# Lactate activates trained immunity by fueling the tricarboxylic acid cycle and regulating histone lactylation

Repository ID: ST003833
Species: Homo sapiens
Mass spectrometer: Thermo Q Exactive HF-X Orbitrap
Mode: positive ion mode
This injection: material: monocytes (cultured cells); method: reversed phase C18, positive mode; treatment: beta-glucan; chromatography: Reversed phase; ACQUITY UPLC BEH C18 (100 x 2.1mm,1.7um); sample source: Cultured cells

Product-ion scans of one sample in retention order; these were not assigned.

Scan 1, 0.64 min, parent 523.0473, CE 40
M/Z,intensity
148.0038,100
148.0603,2
273.0180,35
398.0327,4

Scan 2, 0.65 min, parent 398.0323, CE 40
M/Z,intensity
148.0038,100
273.0182,3

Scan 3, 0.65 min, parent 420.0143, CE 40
M/Z,intensity
169.9857,100
208.9433,1
295.0001,4
303.7545,1

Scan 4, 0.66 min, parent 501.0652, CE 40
M/Z,intensity
108.0112,4
126.0219,100
201.9334,1
251.0361,55
303.7463,1
375.9858,1

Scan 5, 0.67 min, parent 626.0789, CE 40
M/Z,intensity
108.0113,4
126.0219,100
169.9857,2
185.9598,2
201.9338,2
208.9499,2
225.2702,1
251.0361,46
303.7455,3
303.7647,1
332.9553,2
375.9862,5
376.0509,6

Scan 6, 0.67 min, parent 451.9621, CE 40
M/Z,intensity
142.9475,2
169.9855,1
185.9595,5
201.9336,100
208.9427,2
303.7553,2
304.9993,2
320.9743,2
326.9373,1

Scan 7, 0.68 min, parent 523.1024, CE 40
M/Z,intensity
61.0064,2
84.0444,3
102.0548,3
108.0116,2
130.0498,4
148.0038,100
148.0604,13
155.8465,2
273.0182,25
303.7527,7
314.0756,2
398.0341,3
402.1892,2
511.3899,3

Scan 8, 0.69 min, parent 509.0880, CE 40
M/Z,intensity
62.9040,3
71.9548,4
88.0393,5
89.0308,3
90.0548,12
126.0220,24
132.0768,100
134.0448,11
136.0480,7
154.0586,10
176.7926,3
185.9594,4
203.0910,4
208.9437,10
251.0361,4
303.7586,8
339.2485,4
370.4001,4
383.9964,6
449.9654,3

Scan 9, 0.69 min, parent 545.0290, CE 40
M/Z,intensity
88.0365,2
90.0549,3
96.0033,2
132.0768,10
136.0485,4
152.0222,7
154.0587,6
164.9811,2
169.9858,23
170.0327,100
193.0269,2
201.9341,3
208.9449,5
258.9968,2
294.9998,7
295.0471,7
303.7454,3
303.7626,3
304.9873,2
363.4247,2
372.7473,2
476.2161,2

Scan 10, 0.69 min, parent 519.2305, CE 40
M/Z,intensity
90.0549,10
132.0767,100
208.9391,1
208.9490,2
263.1458,16
266.0744,1
303.7575,2
387.0111,1
388.0123,2
394.0204,2

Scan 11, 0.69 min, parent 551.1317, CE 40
M/Z,intensity
63.0693,3
64.0397,3
70.9338,2
90.0548,9
132.0768,51
136.0479,4
152.0218,10
154.0585,4
170.0326,100
176.1031,4
208.9386,3
208.9482,5
279.0432,3
290.1808,3
295.0464,8
298.0320,3
301.0534,3
303.7599,6
341.0675,3
405.9630,3

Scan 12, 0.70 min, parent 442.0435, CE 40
M/Z,intensity
70.0652,3
80.0874,3
81.0197,3
90.0549,18
102.8935,3
114.0665,3
132.0768,64
136.0482,6
146.8632,3
152.0224,7
154.0586,4
169.9858,19
170.0327,65
185.9598,100
201.9337,3
208.9428,6
231.0551,4
303.7455,6
303.7626,4
316.9819,11
317.0288,8

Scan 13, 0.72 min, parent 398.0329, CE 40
M/Z,intensity
137.0457,1
148.0038,100
219.0048,2
273.0188,3

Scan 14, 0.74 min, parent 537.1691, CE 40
M/Z,intensity
137.0458,100
208.9470,2
269.0877,2
303.7529,2

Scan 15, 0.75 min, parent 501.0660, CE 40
M/Z,intensity
62.0550,3
63.8876,3
85.9286,4
108.0113,6
126.0219,100
128.0969,3
137.0461,4
162.1173,4
164.1643,4
208.9456,8
251.0365,48
288.9412,11
303.7480,8
375.9860,5
461.0095,4

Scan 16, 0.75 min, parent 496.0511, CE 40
M/Z,intensity
91.9849,7
119.0103,31
120.9661,35
137.0457,35
138.0491,12
146.1114,7
159.0277,30
185.9601,16
201.9336,23
208.9408,9
208.9496,8
212.9505,7
212.9615,7
234.9974,26
274.1602,8
303.7619,9
332.9576,10
348.9295,7
371.0353,100
371.0596,9
482.0038,7

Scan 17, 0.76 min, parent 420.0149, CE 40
M/Z,intensity
90.0207,3
132.0765,3
148.0040,4
155.0964,2
169.9858,100
170.0330,3
208.9448,6
215.7922,2
226.8359,3
230.9238,2
303.7458,3
303.7618,4

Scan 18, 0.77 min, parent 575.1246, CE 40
M/Z,intensity
96.0960,26
97.0079,27
134.1100,28
137.0455,33
208.9408,43
208.9507,36
215.1685,27
303.7553,74
307.0431,100
484.7870,28

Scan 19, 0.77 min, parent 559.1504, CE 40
M/Z,intensity
74.0720,17
108.8491,16
149.0141,18
159.0279,100
184.0734,33
202.9209,22
208.9475,32
272.0520,19
291.0692,62
303.7475,27
343.3846,18
363.8007,20
406.3797,20

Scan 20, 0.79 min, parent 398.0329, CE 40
M/Z,intensity
78.8793,2
102.8733,2
126.0222,3
148.0039,100
208.9392,3
208.9488,4
210.0213,2
219.0051,3
227.9710,2
246.0425,3
254.2769,2
267.8832,2
273.0174,3
291.0157,2
299.9010,4
299.9526,2
303.7518,4
325.3141,2
331.0834,2

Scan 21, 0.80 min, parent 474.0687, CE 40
M/Z,intensity
137.0459,100
197.9522,4
208.9451,12
267.8835,4
277.9172,4
288.9423,4
295.9280,7
303.7502,10
349.0164,9
349.0549,4

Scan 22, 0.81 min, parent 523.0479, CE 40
M/Z,intensity
52.9139,13
137.0458,29
148.0039,100
208.9426,36
215.9861,13
251.7321,14
273.0184,48
289.8409,12
303.7451,25
303.7619,28

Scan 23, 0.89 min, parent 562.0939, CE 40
M/Z,intensity
79.0166,2
83.9911,2
97.0284,5
116.0353,2
130.8766,2
136.0618,100
137.1293,2
165.1039,2
303.7527,6
321.0131,2
348.0693,26
404.2811,2

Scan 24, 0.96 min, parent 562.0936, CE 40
M/Z,intensity
71.9450,3
83.9553,3
86.8623,3
110.1064,3
136.0618,100
216.0510,3
303.7457,7
348.0697,28

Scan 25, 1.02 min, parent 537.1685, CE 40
M/Z,intensity
72.0359,3
115.0362,3
137.0458,100
170.9730,3
208.9436,5
246.1314,3
259.1668,3
303.7565,6
410.1187,2

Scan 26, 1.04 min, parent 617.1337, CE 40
M/Z,intensity
97.0283,5
137.0458,100
171.9502,1
191.8988,1
208.9463,4
303.7462,2
303.7626,2
349.0530,2
466.6911,2
524.1178,2
566.6794,2
599.8734,2

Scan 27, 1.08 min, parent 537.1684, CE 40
M/Z,intensity
137.0458,100
167.1486,1
189.1386,1
208.9436,4
253.2847,1
269.0866,2
303.7555,3
477.9234,1
516.9922,1

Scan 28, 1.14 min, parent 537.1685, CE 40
M/Z,intensity
137.0458,100
208.9450,2
303.7527,2

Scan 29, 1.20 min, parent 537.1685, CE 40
M/Z,intensity
137.0458,100
199.7915,1
208.9420,4
269.0884,3
303.7491,3
320.9055,1
352.7847,1
357.6693,1

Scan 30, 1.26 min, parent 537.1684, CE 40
M/Z,intensity
52.9561,2
83.9175,1
137.0458,100
141.8613,1
208.9436,4
269.0880,3
283.2062,1
303.7499,4
338.0193,2
374.7484,2

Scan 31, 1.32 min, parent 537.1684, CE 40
M/Z,intensity
67.0502,2
137.0458,100
208.9464,4
229.0779,2
303.7427,4
303.7621,3
424.8158,2
449.7545,2

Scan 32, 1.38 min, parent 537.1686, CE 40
M/Z,intensity
77.8749,2
133.0519,2
137.0458,100
143.8832,2
149.0979,2
208.9473,4
267.2889,2
281.0618,2
303.7499,4

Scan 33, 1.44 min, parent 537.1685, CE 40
M/Z,intensity
137.0458,100
138.1077,1
208.9380,1
208.9485,3
303.7559,3
357.4278,1
392.9833,1

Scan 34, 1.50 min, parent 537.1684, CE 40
M/Z,intensity
75.0011,1
80.9993,1
95.9082,1
137.0458,100
180.9147,2
206.1974,1
208.9406,4
208.9520,2
303.7487,2
335.3823,1

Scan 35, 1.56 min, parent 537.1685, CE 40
M/Z,intensity
99.9824,1
105.0337,1
113.0892,1
123.8694,1
132.0172,1
137.0458,100
172.8138,1
208.9380,1
208.9482,2
245.1734,1
269.0872,2
303.7425,1
303.7592,2

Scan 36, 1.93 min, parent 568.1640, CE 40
M/Z,intensity
62.9586,4
71.9420,3
90.9548,3
99.1123,3
137.0458,100
140.0363,4
183.2046,3
187.9643,4
202.1073,5
208.9463,8
220.8730,4
269.0879,7
303.7579,8
346.2164,4

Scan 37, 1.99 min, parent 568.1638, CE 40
M/Z,intensity
57.0743,3
137.0458,100
202.1074,4
208.9438,6
291.7108,3
303.7540,5
327.0390,3
346.2711,3
504.9738,3

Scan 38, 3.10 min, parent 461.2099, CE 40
M/Z,intensity
94.8691,3
108.8609,4
208.9416,6
242.0995,100
260.0976,5
303.7543,10
318.8906,5
370.8543,4
374.9593,4
391.2636,4

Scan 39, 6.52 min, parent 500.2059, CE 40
M/Z,intensity
76.0216,43
78.9842,34
83.9101,33
86.0856,30
91.0542,43
105.0701,47
130.0501,37
133.1013,82
140.0699,35
144.1482,33
145.0607,40
145.1633,34
147.1171,42
177.0330,100
179.0486,71
208.9401,49
208.9496,54
216.1116,43
303.7538,75
371.1607,38
465.9238,41
483.7426,46
500.2054,60

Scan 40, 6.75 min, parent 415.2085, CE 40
M/Z,intensity
69.0296,3
81.0618,3
132.9415,3
156.0276,3
184.0736,4
208.9452,8
303.7486,6
321.0139,3
327.7996,4
330.8992,4
397.1973,7
415.2081,100

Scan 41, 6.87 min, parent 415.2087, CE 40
M/Z,intensity
50.9932,5
83.9564,6
87.9206,5
180.0439,6
208.9427,10
250.9288,5
303.7523,14
415.2079,100

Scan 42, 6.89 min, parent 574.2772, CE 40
M/Z,intensity
78.9944,39
105.0699,45
136.8336,39
184.0736,58
214.9739,36
284.1239,38
303.7560,100
415.2460,48
494.5971,44
519.1603,42

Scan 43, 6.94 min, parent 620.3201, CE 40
M/Z,intensity
58.8966,36
81.0556,40
86.0964,44
96.1270,38
97.0107,49
129.1022,42
145.0609,91
177.0329,66
179.0487,35
184.0728,71
184.7748,39
194.7656,33
208.9433,85
269.9749,39
295.1729,36
303.7517,78
373.1783,55
455.2561,100
502.2203,60

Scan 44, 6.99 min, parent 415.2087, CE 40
M/Z,intensity
50.0159,4
55.9998,4
73.0773,4
119.0853,5
208.9462,8
232.7619,5
289.0976,5
303.7550,8
397.1964,5
415.2084,100

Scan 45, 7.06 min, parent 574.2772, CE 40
M/Z,intensity
98.9841,56
104.1071,42
133.8385,50
184.0736,59
208.9418,65
303.7594,88
365.2539,36
397.2367,48
415.2476,100
477.2029,44
538.2549,75

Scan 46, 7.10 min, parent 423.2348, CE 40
M/Z,intensity
53.9431,8
73.9249,8
124.0021,7
139.1034,8
180.0456,8
208.9453,17
303.7459,17
377.6813,7
423.2344,100

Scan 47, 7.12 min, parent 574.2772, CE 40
M/Z,intensity
77.0805,29
86.0964,53
98.9843,32
105.0696,39
129.0698,53
131.0858,42
172.1188,36
184.0732,92
196.2371,30
228.9586,33
303.7489,100
311.2293,36
328.0762,35
415.2450,50
538.2550,42

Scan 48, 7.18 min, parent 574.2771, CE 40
M/Z,intensity
61.0578,41
62.0603,47
64.8858,38
73.8911,49
91.0539,75
104.1068,64
152.9864,49
184.0733,100
208.9445,49
212.1702,46
303.7457,77
303.7646,88
327.0973,46
371.3567,49
433.2576,59
538.2553,76
556.2028,69

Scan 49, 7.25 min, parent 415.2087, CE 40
M/Z,intensity
56.0709,3
66.9267,3
208.9489,6
251.9317,3
267.7685,3
303.7407,3
303.7585,5
397.1972,6
415.2086,100

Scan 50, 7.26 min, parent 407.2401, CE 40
M/Z,intensity
72.0383,2
94.1013,2
94.9674,3
99.9420,3
100.9084,3
101.9064,2
121.1371,3
128.0463,3
176.9449,3
208.9461,7
258.1819,3
303.7579,8
316.0518,3
375.2137,100
391.1556,3

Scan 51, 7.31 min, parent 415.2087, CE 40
M/Z,intensity
68.0454,1
86.0963,2
119.0857,2
184.0730,2
273.3271,2
303.7603,3
333.3477,2
397.1972,3
415.2084,100
